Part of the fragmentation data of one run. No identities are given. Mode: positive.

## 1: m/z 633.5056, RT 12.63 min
• 161.1425:17
• 271.2203:16
• 288.8860:17
• 306.2699:17
• 307.2761:16
• 355.1325:20
• 438.2364:17
• 463.4278:16
• 465.4026:19
• 495.4322:16
• 562.5095:55
• 563.5089:19
• 592.5269:17
• 633.5052:100

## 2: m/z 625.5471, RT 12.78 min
• 115.0843:22
• 116.0642:19
• 133.0864:14
• 199.2480:13
• 207.1679:12
• 282.3071:12
• 295.7237:12
• 324.3620:13
• 351.2944:16
• 369.3095:20
• 383.3555:12
• 560.4966:100
• 561.5049:18
• 622.5496:17

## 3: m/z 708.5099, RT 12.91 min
• 184.0705:35
• 461.4672:16
• 495.2679:58
• 496.2734:17
• 551.3242:54
• 552.3305:25
• 607.3900:100
• 607.4507:18
• 608.3931:35
• 639.4908:25
• 663.4501:59
• 664.4624:61
• 665.4591:20
• 706.5524:17

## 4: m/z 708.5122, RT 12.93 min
• 95.0821:17
• 120.9654:13
• 164.0049:14
• 495.2660:57
• 496.2657:13
• 551.3300:100
• 551.3998:16
• 552.3324:31
• 607.3922:92
• 608.3953:42
• 609.3923:22
• 663.4563:48
• 664.4585:40
• 665.4626:22

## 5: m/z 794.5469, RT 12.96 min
• 95.0858:20
• 130.0923:45
• 132.0995:34
• 135.0899:24
• 136.0872:20
• 147.0219:20
• 198.9738:22
• 551.3234:26
• 552.3298:43
• 607.3892:45
• 608.3984:25
• 663.4532:100
• 664.4532:28
• 792.4725:21

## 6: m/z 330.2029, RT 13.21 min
• 83.0570:13
• 107.0579:19
• 124.0842:100
• 125.0855:16
• 133.0596:8
• 148.0837:52
• 165.1108:42
• 165.1439:13
• 168.0793:8
• 189.1139:15
• 206.1420:11
• 207.1231:29
• 230.1389:21
• 248.1863:8

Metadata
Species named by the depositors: Homo sapiens
MS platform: maXis
Preparation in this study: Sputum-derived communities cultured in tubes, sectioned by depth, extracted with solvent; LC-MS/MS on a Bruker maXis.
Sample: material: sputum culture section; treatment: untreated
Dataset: 3D WinCF Tubes
Accession: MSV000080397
